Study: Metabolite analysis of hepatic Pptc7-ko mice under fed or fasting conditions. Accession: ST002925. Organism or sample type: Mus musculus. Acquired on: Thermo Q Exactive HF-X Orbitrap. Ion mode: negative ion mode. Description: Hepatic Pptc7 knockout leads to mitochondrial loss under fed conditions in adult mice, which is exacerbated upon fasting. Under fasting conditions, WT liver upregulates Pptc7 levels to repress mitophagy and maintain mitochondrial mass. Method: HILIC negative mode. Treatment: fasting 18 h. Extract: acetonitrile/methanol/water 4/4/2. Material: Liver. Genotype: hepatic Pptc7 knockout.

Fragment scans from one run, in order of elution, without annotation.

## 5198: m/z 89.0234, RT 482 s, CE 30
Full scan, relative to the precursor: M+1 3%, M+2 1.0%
mass	norm. int.
57.0848	0.7
66.9233	0.7
71.0128	2.4
87.0077	1.7
89.0235	100.0

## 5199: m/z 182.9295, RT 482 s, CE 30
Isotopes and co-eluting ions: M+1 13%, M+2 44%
mass	norm. int.
61.9558	1.6
61.9873	74.1
182.9296	100.0

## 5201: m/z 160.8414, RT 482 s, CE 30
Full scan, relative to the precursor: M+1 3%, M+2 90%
mass	norm. int.
116.9169	6.2
160.8416	100.0

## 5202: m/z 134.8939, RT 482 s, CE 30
mass	norm. int.
92.0245	1.1
99.9250	0.6
134.8938	100.0

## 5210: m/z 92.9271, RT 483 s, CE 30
mass	norm. int.
54.0503	0.8
62.0273	0.9
65.0136	3.4
65.9975	1.1
92.9271	100.0

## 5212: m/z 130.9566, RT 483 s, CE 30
mass	norm. int.
61.9873	28.1
87.0442	100.0

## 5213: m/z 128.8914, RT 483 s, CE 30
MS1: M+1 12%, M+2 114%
mass	norm. int.
57.0335	0.9
67.0179	0.8
128.8913	100.0

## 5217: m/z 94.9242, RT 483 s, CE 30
mass	norm. int.
52.9569	0.8
59.9150	0.7
72.0905	0.8
76.9691	35.8
90.0461	0.8
94.9242	100.0

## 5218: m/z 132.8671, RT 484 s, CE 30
mass	norm. int.
132.8671	100.0
132.8993	4.9

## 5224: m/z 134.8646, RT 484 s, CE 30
mass	norm. int.
92.0245	1.0
99.9249	0.8
134.8647	100.0

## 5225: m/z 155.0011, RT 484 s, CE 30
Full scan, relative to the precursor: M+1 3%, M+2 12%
mass	norm. int.
59.0129	100.0
61.9874	9.3

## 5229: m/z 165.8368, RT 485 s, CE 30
mass	norm. int.
66.0087	1.5
106.9799	0.6
165.8368	100.0

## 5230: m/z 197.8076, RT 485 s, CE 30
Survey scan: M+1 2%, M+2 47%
mass	norm. int.
160.8415	23.7
162.8385	61.7
197.8077	100.0

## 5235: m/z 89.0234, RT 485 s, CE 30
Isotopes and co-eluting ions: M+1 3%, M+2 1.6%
mass	norm. int.
71.0129	2.5
87.0078	1.2
89.0235	100.0

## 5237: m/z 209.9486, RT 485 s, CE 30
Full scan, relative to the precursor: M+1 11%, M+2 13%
mass	norm. int.
61.9874	100.0
209.9488	100.0

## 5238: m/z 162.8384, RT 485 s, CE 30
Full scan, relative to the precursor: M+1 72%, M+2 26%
mass	norm. int.
118.9918	1.2
162.8390	100.0

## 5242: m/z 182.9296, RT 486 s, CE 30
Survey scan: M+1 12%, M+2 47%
mass	norm. int.
61.9873	72.3
182.9296	100.0

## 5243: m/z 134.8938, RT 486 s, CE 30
mass	norm. int.
99.9248	0.7
134.8939	100.0

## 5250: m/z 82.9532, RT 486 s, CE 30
mass	norm. int.
55.0179	0.9
66.9582	3.5
82.9532	100.0

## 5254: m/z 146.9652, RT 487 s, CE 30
mass	norm. int.
61.9873	100.0

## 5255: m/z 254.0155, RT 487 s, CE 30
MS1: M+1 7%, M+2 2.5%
mass	norm. int.
61.9873	100.0
88.0395	2.3
217.8497	2.5
218.1032	3.5

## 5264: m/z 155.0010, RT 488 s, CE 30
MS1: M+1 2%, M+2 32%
mass	norm. int.
59.0128	100.0

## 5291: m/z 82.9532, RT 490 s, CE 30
mass	norm. int.
66.9582	3.6
82.9532	100.0

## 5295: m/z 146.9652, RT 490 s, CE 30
mass	norm. int.
61.9874	100.0
146.9649	3.0

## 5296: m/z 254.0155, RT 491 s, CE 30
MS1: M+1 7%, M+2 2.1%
mass	norm. int.
61.9873	100.0

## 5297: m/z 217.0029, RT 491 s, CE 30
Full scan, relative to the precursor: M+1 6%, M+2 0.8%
mass	norm. int.
59.0128	100.0
173.0128	2.1
174.9921	46.5
217.0030	38.3

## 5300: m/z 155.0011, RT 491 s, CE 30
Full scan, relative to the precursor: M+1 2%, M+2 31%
mass	norm. int.
58.9835	2.0
59.0128	100.0

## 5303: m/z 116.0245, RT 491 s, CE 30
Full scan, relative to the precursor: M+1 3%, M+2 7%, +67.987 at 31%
mass	norm. int.
65.0135	1.6
74.0238	1.1
89.0137	17.7
99.9249	1.0
116.0246	100.0

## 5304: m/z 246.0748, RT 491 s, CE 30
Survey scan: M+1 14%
mass	norm. int.
147.0444	11.2
164.0711	100.0

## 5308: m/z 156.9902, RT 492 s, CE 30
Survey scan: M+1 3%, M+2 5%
mass	norm. int.
59.0128	100.0
112.9216	16.7
